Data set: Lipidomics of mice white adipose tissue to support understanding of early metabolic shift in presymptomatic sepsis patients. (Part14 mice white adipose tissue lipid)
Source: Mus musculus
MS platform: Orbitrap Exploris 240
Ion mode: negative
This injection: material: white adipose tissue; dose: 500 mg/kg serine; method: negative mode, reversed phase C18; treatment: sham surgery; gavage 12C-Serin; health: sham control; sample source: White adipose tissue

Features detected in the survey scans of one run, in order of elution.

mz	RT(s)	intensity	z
241.057	178	2.1e5	-
776.105	178	2.1e5	-
389.094	178	2.0e5	-
770.129	178	1.9e5	-
780.026	178	1.8e5	1
777.104	178	1.7e5	1
689.139	178	1.5e5	-
201.071	178	1.3e5	-
701.047	178	1.2e5	-
638.832	178	1.1e5	-
732.023	178	4.7e5	1
775.988	178	2.6e5	1
798.026	178	1.7e5	-
824.062	178	1.1e5	-
774.990	179	3.0e5	-
778.026	179	1.4e5	-
751.043	179	9.7e4	-
252.997	179	8.2e4	-
700.803	179	6.6e4	-
229.874	180	1.6e5	-
489.829	180	9.9e4	-
261.892	180	9.4e4	-
494.104	180	9.0e4	-
670.028	180	8.0e4	-
279.233	180	7.1e4	-
228.960	180	7.0e4	-
783.041	180	6.5e4	-
223.839	180	6.0e4	-
956.279	181	1.8e5	-
502.138	181	1.6e5	-
492.108	181	1.4e5	-
313.969	181	8.1e4	-
935.358	181	7.9e4	-
494.244	181	7.0e4	-
522.136	182	2.4e5	1
954.282	182	1.5e5	1
523.253	182	6.2e4	-
505.801	182	6.2e4	-
966.310	182	5.8e4	-
597.100	182	3.2e5	1
505.172	182	2.1e5	1
457.297	182	1.8e5	-
745.117	182	1.3e5	-
526.173	182	9.9e4	-
632.181	182	9.3e4	-
509.185	182	7.1e4	-
486.159	183	3.9e5	1
445.275	183	3.4e5	1
480.170	183	2.5e5	1
570.210	183	2.4e5	1
393.278	183	1.8e5	-
490.199	183	1.6e5	1
723.595	183	1.4e5	-
515.201	183	1.0e5	-
505.052	183	9.8e4	1
703.476	183	8.0e4	1
577.172	183	7.0e4	-
747.224	183	6.6e4	-
500.228	183	6.5e4	-
558.247	183	6.2e4	-
225.897	184	2.6e5	-
467.190	184	2.3e5	1
277.184	184	1.9e5	-
291.200	184	1.4e5	-
576.119	184	1.2e5	1
627.441	184	1.2e5	1
389.212	184	1.2e5	-
456.861	184	1.1e5	-
712.372	184	1.0e5	1
517.277	184	1.0e5	-
713.094	184	1.0e5	-
651.123	184	9.5e4	-
460.213	184	9.4e4	-
308.907	184	9.3e4	-
241.946	184	8.8e4	-
433.871	184	8.8e4	-
322.887	184	7.6e4	-
437.285	184	7.2e4	-
563.089	184	7.1e4	-
400.156	184	6.6e4	-
594.395	184	3.4e5	1
374.132	184	3.3e5	1
215.868	184	3.3e5	-
440.155	184	3.3e5	1
219.892	184	3.2e5	-
476.085	184	3.0e5	1
417.207	184	3.0e5	1
255.233	184	2.7e5	1
446.161	184	2.6e5	1
436.132	184	2.6e5	1
229.921	184	2.6e5	-
239.949	184	2.4e5	-
217.866	184	2.2e5	-
231.917	184	1.7e5	-
636.338	184	1.5e5	1
610.390	184	1.3e5	1
644.105	184	1.2e5	1
677.424	184	1.2e5	1
656.395	184	1.2e5	1
414.079	184	1.1e5	-
450.184	184	1.1e5	-
486.115	184	9.7e4	-
430.097	184	9.2e4	-
646.366	184	8.9e4	-
227.894	184	8.4e4	-
424.108	184	6.9e4	-
515.148	184	6.6e4	-
221.889	185	2.5e5	-
371.901	185	6.9e4	-
307.856	185	5.8e4	-
210.884	185	5.8e4	-
745.227	185	5.8e4	-
384.161	186	3.5e5	1
223.886	186	8.3e4	-
725.122	187	3.3e5	1
744.047	187	2.8e5	1
734.019	187	1.8e5	1
341.049	187	1.3e5	-
261.892	187	1.1e5	-
209.834	187	1.0e5	-
255.822	187	1.0e5	-
252.996	187	7.6e4	-
263.889	187	6.8e4	-
299.002	188	1.8e5	-
504.135	188	1.1e5	-
271.921	188	8.2e4	-
346.018	188	8.0e4	-
486.159	188	4.5e5	-
655.068	188	1.6e5	1
516.147	188	1.4e5	-
524.134	188	8.0e4	-
745.120	189	2.0e5	1
718.105	189	7.3e4	-
762.138	189	7.3e4	-
490.199	189	7.2e4	-
700.168	189	3.5e5	1
445.275	189	2.8e5	1
762.424	189	2.0e5	1
789.444	189	1.5e5	1
768.155	189	1.5e5	1
377.273	189	1.2e5	-
316.887	189	1.1e5	-
716.142	189	9.5e4	-
616.204	189	8.2e4	-
836.143	189	7.0e4	-
241.883	189	6.4e4	-
998.389	189	6.3e4	-
288.936	190	4.6e5	1
843.489	190	4.4e5	1
1470.181	190	2.9e5	1
457.297	190	2.6e5	1
738.473	190	2.5e5	1
807.577	190	2.5e5	-
739.566	190	2.4e5	1
781.557	190	2.3e5	1
639.556	190	2.2e5	-
839.487	190	2.2e5	-
677.138	190	2.1e5	1
837.489	190	2.1e5	-
417.112	190	2.1e5	-
936.419	190	2.0e5	1
508.281	190	2.0e5	-
337.206	190	1.9e5	-
780.520	190	1.7e5	-
239.903	190	1.7e5	-
397.226	190	1.7e5	-
638.198	190	1.6e5	1
541.165	190	1.6e5	-
419.110	190	1.4e5	-
706.186	190	1.3e5	-
693.113	190	1.2e5	-
648.154	190	1.2e5	-
305.917	190	1.2e5	-
913.388	190	1.1e5	-
319.231	190	1.0e5	-
394.891	190	9.8e4	-
378.857	190	9.5e4	-
739.109	190	9.1e4	-
717.105	190	9.0e4	-
507.121	190	8.9e4	-
1005.500	190	8.9e4	-
602.134	190	8.6e4	-
388.874	190	7.8e4	-
254.917	190	7.6e4	-
411.206	190	7.1e4	-
425.257	190	7.1e4	-
706.123	190	6.6e4	-
514.833	190	6.6e4	-
608.151	190	6.3e4	-
353.213	190	6.0e4	-
592.837	190	5.9e4	3
403.306	191	4.7e5	1
293.179	191	4.5e5	-
309.174	191	3.9e5	-
841.488	191	3.6e5	1
203.087	191	3.6e5	-
440.889	191	3.5e5	-
840.488	191	3.4e5	-
305.216	191	3.2e5	1
248.900	191	2.7e5	-
